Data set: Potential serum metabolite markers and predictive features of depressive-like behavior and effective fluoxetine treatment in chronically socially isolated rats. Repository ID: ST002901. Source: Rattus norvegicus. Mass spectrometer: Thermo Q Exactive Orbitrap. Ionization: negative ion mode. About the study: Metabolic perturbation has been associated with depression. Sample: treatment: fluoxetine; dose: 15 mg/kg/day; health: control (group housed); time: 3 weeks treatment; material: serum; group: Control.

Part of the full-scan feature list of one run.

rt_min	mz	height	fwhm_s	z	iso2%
12.96	340.9599	1.0e4	60	-	-
12.96	234.0233	9.6e3	60	-	-
13.02	303.1309	2.2e5	10	1	-
13.02	401.2153	2.0e5	17	1	-
13.02	282.0359	7.2e4	13	-	-
13.02	89.0026	6.1e4	37	-	-
13.02	178.0729	5.6e4	13	-	-
13.02	266.0879	4.0e4	30	-	-
13.02	256.0938	3.7e4	10	-	-
13.02	171.9479	2.0e4	20	-	-
13.02	325.1129	2.0e4	13	-	-
13.02	250.0183	1.1e4	44	-	-
13.02	209.0559	9.3e3	44	-	-
13.07	233.0781	4.1e5	13	1	-
13.07	296.0862	2.1e5	13	-	-
13.07	364.0738	5.2e4	13	-	-
13.07	255.0599	4.2e4	10	-	-
13.07	129.0206	3.9e4	54	-	-
13.07	280.0284	3.5e4	90	-	-
13.07	185.0130	2.8e4	124	-	-
13.07	354.0456	1.4e4	17	-	-
13.13	61.9883	4.2e5	20	-	-
13.13	86.0002	2.0e5	37	-	-
13.13	131.0361	6.7e4	378	-	-
13.13	216.0993	3.9e4	13	-	-
13.13	220.0079	3.3e4	93	-	-
13.13	112.9829	2.5e4	67	-	-
13.13	262.9895	2.5e4	60	-	-
13.13	89.0080	1.6e4	90	-	-
13.13	171.9873	8.5e3	57	-	-
13.18	174.0027	2.9e5	27	1	-
13.18	131.0474	1.0e5	13	-	-
13.18	293.0812	5.8e4	13	-	-
13.18	236.0778	3.8e4	17	-	-
13.18	387.1145	1.5e4	20	-	-
13.18	384.9352	1.4e4	57	-	-
13.18	360.9739	1.3e4	33	-	-
13.18	309.1304	1.2e4	13	-	-
13.18	119.0263	9.2e3	87	-	-
13.24	132.8690	4.4e5	37	-	-
13.24	146.9671	2.2e5	64	-	-
13.24	201.0387	1.6e5	40	1	-
13.24	172.9586	4.0e4	119	-	-
13.24	645.8032	3.4e4	10	2	-
13.24	292.9865	1.9e4	54	-	-
13.24	163.9092	1.2e4	33	-	-
13.24	312.1298	1.2e4	34	-	-
13.24	77.0156	1.2e4	30	-	-
13.24	142.9828	1.0e4	60	-	-
13.29	205.0835	2.2e4	20	-	-
13.29	238.9320	8.4e3	57	-	-
13.35	275.0318	1.9e5	13	-	-
13.35	314.0187	5.4e4	20	-	-
13.35	124.0086	5.3e4	17	-	-
13.35	89.0476	5.1e4	57	-	-
13.35	246.1096	4.9e4	13	-	-
13.35	259.0127	2.4e4	17	-	-
13.35	162.8950	2.3e4	87	-	-
13.35	336.1412	2.1e4	27	-	-
13.35	217.0833	1.5e4	40	-	-
13.41	61.9882	4.2e5	20	-	-
13.41	239.0346	8.4e4	10	-	-
13.41	242.0521	4.6e4	67	-	-
13.41	286.1770	3.1e4	20	-	-
13.41	217.0299	2.4e4	60	-	-
13.41	362.8752	2.0e4	60	-	-
13.41	296.0078	1.5e4	24	-	-
13.41	258.0747	1.3e4	27	-	-
13.41	118.0173	9.2e3	209	-	-
13.41	235.9538	8.8e3	47	-	-
13.46	696.3270	2.1e5	17	2	-
13.46	71.0139	1.5e5	67	-	-
13.46	215.0334	8.0e4	67	-	-
13.46	677.3128	7.3e4	14	2	-
13.46	147.0422	5.2e4	14	-	-
13.46	260.0887	4.8e4	14	-	-
13.46	241.1308	3.2e4	17	-	-
13.46	300.1199	3.1e4	17	-	-
13.46	591.2693	2.9e4	17	2	-
13.46	121.0421	1.3e4	114	-	-
13.52	126.9371	3.1e5	80	-	-
13.52	648.1990	4.5e4	20	-	-
13.52	188.9870	3.6e4	17	-	-
13.52	130.9312	3.5e4	106	-	-
13.52	213.9111	8.7e3	60	-	-
13.58	75.0089	3.9e5	30	-	-
13.58	70.0915	3.1e5	10	-	-
13.58	641.7937	1.9e5	14	2	-
13.58	70.1472	1.7e5	10	-	-
13.58	657.7621	6.2e4	14	2	-
13.58	652.7845	5.4e4	10	2	-
13.58	70.0907	4.0e4	20	-	-
13.58	162.8401	3.1e4	37	-	-
13.58	160.8430	2.7e4	57	-	-
13.58	595.2831	2.6e4	10	-	-
13.58	612.7907	2.3e4	13	-	-
13.58	94.9815	1.0e4	101	-	-
13.63	101.0254	4.2e5	20	-	-
13.63	868.3932	5.6e4	13	2	-
13.63	307.1144	3.5e4	17	-	-
13.63	128.8794	1.0e4	54	-	-
13.69	775.3616	5.0e5	13	2	-
13.69	110.9866	3.0e4	34	-	-
13.69	126.0209	2.6e4	183	-	-
13.69	160.8978	2.1e4	64	-	-
13.69	211.9140	1.7e4	57	-	-
13.69	244.0937	1.6e4	17	-	-
13.69	77.0156	1.2e4	30	-	-
13.69	259.1196	9.3e3	20	-	-
13.69	323.1455	8.5e3	13	-	-
13.74	61.9883	4.5e5	24	-	-
13.74	258.0385	6.1e4	13	-	-
13.74	89.0472	5.1e4	34	-	-
13.74	89.0021	4.8e4	37	-	-
13.74	119.9483	3.5e4	60	-	-
13.74	89.0348	3.2e4	37	-	-
13.74	180.0786	2.6e4	13	-	-
13.74	121.9453	1.4e4	57	-	-
13.74	215.0104	1.0e4	144	-	-
13.74	308.9960	9.2e3	74	-	-
13.74	324.9237	9.2e3	44	-	-
13.80	202.0839	4.6e4	13	-	-
13.80	136.0890	2.5e4	13	-	-
13.80	187.0087	1.5e4	87	-	-
13.86	129.0570	3.0e5	54	-	-
13.86	333.0591	2.5e5	13	-	-
13.86	307.0645	1.2e4	47	-	-
13.86	169.0879	9.4e3	186	-	-
13.91	103.0411	4.7e5	60	-	-
13.91	75.0090	3.9e5	27	-	-
13.91	269.0877	2.1e5	67	1	-
13.91	356.0985	6.9e4	13	-	-
13.91	247.0435	3.4e4	23	-	-
13.91	129.0206	3.3e4	30	-	-
13.91	414.1145	1.9e4	17	-	-
13.91	759.3535	1.5e4	13	-	-
13.91	145.9428	1.4e4	246	-	-
13.91	148.9198	1.4e4	150	-	-
13.91	360.0596	1.1e4	17	-	-
13.91	127.0047	9.8e3	120	-	-
13.91	180.9244	9.5e3	67	-	-
13.97	201.0387	3.5e5	23	1	-
13.97	370.0882	2.2e5	17	1	-
13.97	155.8753	2.0e5	73	-	-
13.97	559.2036	1.6e5	13	-	-
13.97	157.8731	9.6e4	70	-	-
13.97	346.1270	8.6e4	17	1	-
13.97	627.1912	5.6e4	13	-	-
13.97	292.0722	5.2e4	17	-	-
13.97	163.9092	3.3e4	17	-	-
13.97	319.0910	3.1e4	17	-	-
13.97	159.8705	2.7e4	70	-	-
13.97	448.0312	2.3e4	17	-	-
13.97	695.1783	2.3e4	13	-	-
13.97	75.5268	2.3e4	13	-	-
13.97	78.9583	2.2e4	20	-	-
13.97	152.9969	2.2e4	13	-	-
13.97	186.9235	2.0e4	13	-	-
13.97	294.0690	1.6e4	17	-	-
13.97	171.0073	1.5e4	20	-	-
13.97	402.0256	1.5e4	17	-	-
13.97	506.0628	1.4e4	30	-	-
13.97	165.9068	1.3e4	44	-	-
13.97	137.9063	9.9e3	30	-	-
13.97	261.0588	9.6e3	13	-	-
13.97	146.0371	9.4e3	17	-	-
13.97	199.0231	9.0e3	47	-	-
13.97	164.0363	8.6e3	67	-	-
14.03	438.0755	3.9e4	20	-	-
14.03	240.9468	9.5e3	116	-	-
14.08	661.3055	4.6e4	20	2	-
14.08	89.0034	4.0e4	17	-	-
14.08	232.0941	3.3e4	20	-	-
14.08	204.0485	1.7e4	27	-	-
14.08	238.9499	1.5e4	54	-	-
14.08	482.1019	1.3e4	23	-	-
14.08	146.0259	8.5e3	34	-	-
14.14	124.0086	5.8e4	53	-	-
14.14	747.3475	3.0e4	23	2	-
14.14	581.7698	2.4e4	13	-	-
14.14	191.0681	1.9e4	13	-	-
14.14	152.0033	1.5e4	60	-	-
14.19	195.9927	3.0e4	57	-	-
14.19	145.0994	8.5e3	44	-	-
14.25	83.0255	7.8e4	271	-	-
14.25	237.0554	7.1e4	13	-	-
14.25	187.0089	1.7e4	40	-	-
14.30	132.8691	5.0e5	90	-	-
14.30	126.9372	3.4e5	23	-	-
14.30	134.8662	3.3e5	127	-	-
14.30	91.0293	2.0e5	30	-	-
14.30	136.8643	1.5e5	190	-	-
14.30	711.8294	1.2e5	20	2	-
14.30	217.0301	2.5e4	43	-	-
14.30	197.9638	1.6e4	96	-	-
14.30	306.9992	1.3e4	63	-	-
14.30	342.9573	1.3e4	96	-	-
14.30	581.2823	1.2e4	37	-	-
14.30	256.9368	1.1e4	73	-	-
14.30	238.9320	1.0e4	70	-	-
14.30	269.0254	9.8e3	96	-	-
14.30	308.9963	9.2e3	93	-	-
14.30	170.9452	9.2e3	66	-	-
14.36	89.0225	2.7e5	40	-	-
14.36	118.9054	1.6e5	47	-	-
14.36	116.9085	1.5e5	37	-	-
14.36	188.9499	5.0e4	166	-	-
14.36	144.9605	3.4e4	143	-	-
14.36	221.0127	3.1e4	73	-	-
14.36	262.9894	2.2e4	83	-	-
14.36	148.9811	1.8e4	119	-	-
14.36	142.9829	1.3e4	63	-	-
14.36	218.9638	1.2e4	60	-	-
14.36	77.0156	1.2e4	40	-	-
14.36	293.0488	1.1e4	43	-	-
14.42	227.1155	4.1e5	13	-	-
14.42	220.0079	2.3e4	63	-	-
14.42	191.9292	9.9e3	206	-	-
14.47	75.0090	3.7e5	93	-	-
14.47	101.0254	3.4e5	50	-	-
14.47	294.1129	3.5e4	13	-	-
14.47	316.9477	2.2e4	73	-	-
14.47	112.0054	1.0e4	63	-	-
14.47	89.0093	8.7e3	44	-	-
14.53	86.0002	1.9e5	77	-	-
14.53	215.0334	7.1e4	116	1	-
14.53	242.0521	6.2e4	122	1	-
14.53	324.9239	1.7e4	66	-	-
14.53	175.0062	1.4e4	120	-	-
14.53	299.9190	1.1e4	27	-	-
14.53	405.0000	8.4e3	66	-	-
14.58	129.0206	3.6e4	40	-	-
14.58	292.9865	2.4e4	66	-	-
14.58	360.9740	1.7e4	50	-	-
14.58	384.9354	1.2e4	73	-	-
14.58	136.9110	8.4e3	160	-	-
14.64	221.9739	5.2e4	20	2	-
14.64	199.9793	2.7e4	20	-	-
14.64	326.9032	1.8e4	60	-	-
14.64	306.9190	8.5e3	70	-	-
14.69	224.0781	1.6e5	17	-	-
14.69	268.1037	8.8e4	13	-	-
14.69	214.0495	6.8e4	13	-	-
14.69	138.8613	2.4e4	80	-	-
14.69	216.0460	2.1e4	13	-	-
14.69	458.2367	1.9e4	13	-	-
14.69	241.0684	1.4e4	23	-	-
14.69	337.0129	8.7e3	83	-	-
14.75	89.0339	4.5e4	63	-	-
14.75	180.9005	1.9e4	119	-	-
14.75	394.8905	1.5e4	56	-	-
14.80	61.9882	5.6e5	43	-	-
14.80	258.1457	3.9e4	16	-	-
14.80	253.1194	1.1e4	36	-	-
14.86	128.9343	2.2e5	176	-	-
14.86	91.0293	2.0e5	46	-	-
14.86	89.0476	5.2e4	33	-	-
14.86	89.0165	3.2e4	36	-	-
14.86	89.0078	1.2e4	23	-	-
14.86	77.0154	1.0e4	23	-	-
14.91	201.1364	4.1e5	13	1	-
14.91	146.9842	4.9e4	106	-	-
14.91	269.1230	2.3e4	13	-	-
14.91	218.9826	8.4e3	99	-	-
14.97	129.0571	3.1e5	86	-	-
14.97	86.0002	1.9e5	26	-	-
14.97	118.9054	1.7e5	40	-	-
14.97	71.0139	9.9e4	20	-	-
14.97	260.1250	1.4e4	13	-	-
14.97	234.9549	1.2e4	114	-	-
14.97	121.0723	8.9e3	46	-	-
15.02	126.9372	3.5e5	36	-	-
15.02	112.9387	2.9e5	13	-	-
15.02	116.9085	1.7e5	36	-	-
15.02	114.9343	3.0e4	13	-	-
15.02	169.9056	2.1e4	20	-	-
15.02	202.9073	1.2e4	13	-	-
15.02	208.9351	1.1e4	33	-	-
15.08	379.9964	1.4e4	17	-	-
15.08	77.0156	1.1e4	26	-	-
15.08	159.8797	8.4e3	20	-	-
15.13	274.1408	8.4e4	16	-	-
15.13	195.0894	6.5e4	13	-	-
15.13	129.0206	3.0e4	23	-	-
15.13	245.1256	2.3e4	13	-	-
15.19	132.8691	3.6e5	26	-	-
15.19	270.0110	1.6e4	20	-	-
15.24	61.9883	5.5e5	23	-	-
15.24	217.1197	9.1e4	13	-	-
15.24	315.1674	3.8e4	20	-	-
15.24	223.1092	3.7e4	23	-	-
15.24	286.1045	2.2e4	10	-	-
15.30	221.0606	7.0e4	16	-	-
15.30	89.0019	4.8e4	23	-	-
15.30	214.1316	3.9e4	16	-	-
15.35	129.0570	3.1e5	13	-	-
15.35	247.0308	2.9e5	13	-	-
15.35	239.0169	1.9e5	13	-	-
15.35	243.0236	1.1e5	13	-	-
15.35	283.1048	9.3e4	13	-	-
15.35	254.1124	4.1e4	10	-	-
15.35	269.0127	3.5e4	13	-	-
15.35	194.1396	2.9e4	13	-	-
15.35	260.9983	2.8e4	13	-	-
15.35	249.0266	2.3e4	13	-	-
15.35	265.0055	1.8e4	13	-	-
15.35	124.0208	1.5e4	16	-	-
15.35	94.9815	9.9e3	66	-	-
15.41	174.0028	3.5e5	103	-	-
15.41	146.9398	2.7e5	282	-	-
15.41	86.0002	1.7e5	40	-	-
15.41	187.1208	1.3e5	13	-	-
15.41	71.0139	1.2e5	36	1	-
15.41	130.9848	7.4e4	53	-	-
15.41	203.0055	3.2e4	43	-	-
15.41	131.0838	3.0e4	13	-	-
15.41	122.0737	2.7e4	23	-	-
15.41	211.9141	2.4e4	103	-	-
15.41	166.0631	1.7e4	30	-	-
15.41	213.9112	1.5e4	96	-	-
15.41	172.9950	1.3e4	56	-	-
15.41	123.9477	1.3e4	56	-	-
15.41	180.8796	8.9e3	49	-	-
15.46	129.0206	4.0e4	172	-	-
15.46	89.0342	3.7e4	49	-	-
15.46	242.1149	2.1e4	13	-	-
15.46	270.9921	1.8e4	43	-	-
15.46	121.9454	1.8e4	99	-	-
15.46	94.9258	1.6e4	103	-	-
15.46	258.1820	1.4e4	16	-	-
15.46	102.9898	1.2e4	69	-	-
15.46	171.9873	9.0e3	36	-	-
15.52	61.9882	5.4e5	23	-	-
15.52	89.0471	6.0e4	26	-	-
15.52	119.9483	5.9e4	96	-	-
15.52	257.1257	5.6e4	16	-	-
15.52	213.1000	3.7e4	13	-	-
15.52	89.0041	2.7e4	33	-	-
15.52	63.9925	9.5e3	43	-	-
15.52	315.0185	9.3e3	46	-	-
15.57	146.9671	4.1e5	99	-	-
15.57	160.9771	7.5e4	59	-	-
15.57	286.1884	2.3e4	13	-	-
15.57	157.0003	2.3e4	43	-	-
15.57	226.9664	2.0e4	59	-	-
15.57	92.9286	1.9e4	103	-	-
15.57	240.9112	1.2e4	59	-	-
15.57	172.0989	1.2e4	222	-	-
15.57	77.0153	1.2e4	30	-	-
15.63	132.8691	4.0e5	23	-	-
15.63	96.9610	1.4e5	20	-	-
15.63	244.1304	7.7e4	16	1	-
15.63	284.1615	1.8e4	23	-	-
15.63	160.9839	1.1e4	43	-	-
15.63	200.1413	1.0e4	13	-	-
15.63	266.1121	9.0e3	13	-	-
15.68	302.1469	1.4e5	13	-	-
15.68	123.0101	9.7e3	95	-	-
15.74	71.0139	1.0e5	16	-	-
15.74	145.0994	9.2e4	16	-	-
15.74	170.8718	3.8e4	40	-	-
15.79	172.1101	1.9e5	13	-	-
15.79	178.9212	6.3e4	40	-	-
15.79	183.8490	5.9e4	16	-	-
15.79	126.8823	5.2e4	36	-	-
15.79	166.8341	5.0e4	16	-	-
15.79	214.8977	2.9e4	36	-	-
15.79	170.8341	2.8e4	20	-	-
15.79	128.8794	2.7e4	40	-	-
15.79	172.8687	2.3e4	40	-	-
15.79	180.9184	1.9e4	43	-	-
15.79	125.8744	1.9e4	16	-	-
15.79	216.8945	1.7e4	36	-	-
15.79	230.1148	1.6e4	13	-	-
15.79	159.9831	1.2e4	59	-	-
15.79	241.9164	1.1e4	26	-	-
15.85	164.8370	4.9e5	13	-	-
15.85	189.8589	3.6e5	13	-	-
15.85	159.8796	1.6e5	13	-	-
15.85	98.9568	1.3e5	16	-	-
15.85	141.8691	1.2e5	13	-	-
15.85	158.8477	1.1e5	13	-	-
15.85	216.9098	9.6e4	13	-	-
15.85	161.8767	9.3e4	13	-	-
15.85	164.9484	7.6e4	16	-	-
15.85	143.8662	7.0e4	13	-	-
15.85	201.1252	6.8e4	13	-	-
15.85	191.8559	5.7e4	13	-	-
15.85	89.0476	5.5e4	30	-	-
15.85	214.8807	5.3e4	13	-	-
15.85	89.0157	4.1e4	20	-	-
15.85	112.9387	4.0e4	13	-	-
15.85	185.8461	3.5e4	13	-	-
15.85	196.8855	3.4e4	16	-	-
15.85	186.9303	3.0e4	16	-	-
15.85	98.9652	2.9e4	13	-	-
15.85	97.9604	2.5e4	13	-	-
15.85	260.8732	2.4e4	13	-	-
15.85	152.8961	2.2e4	16	-	-
15.85	336.8588	2.1e4	59	-	-
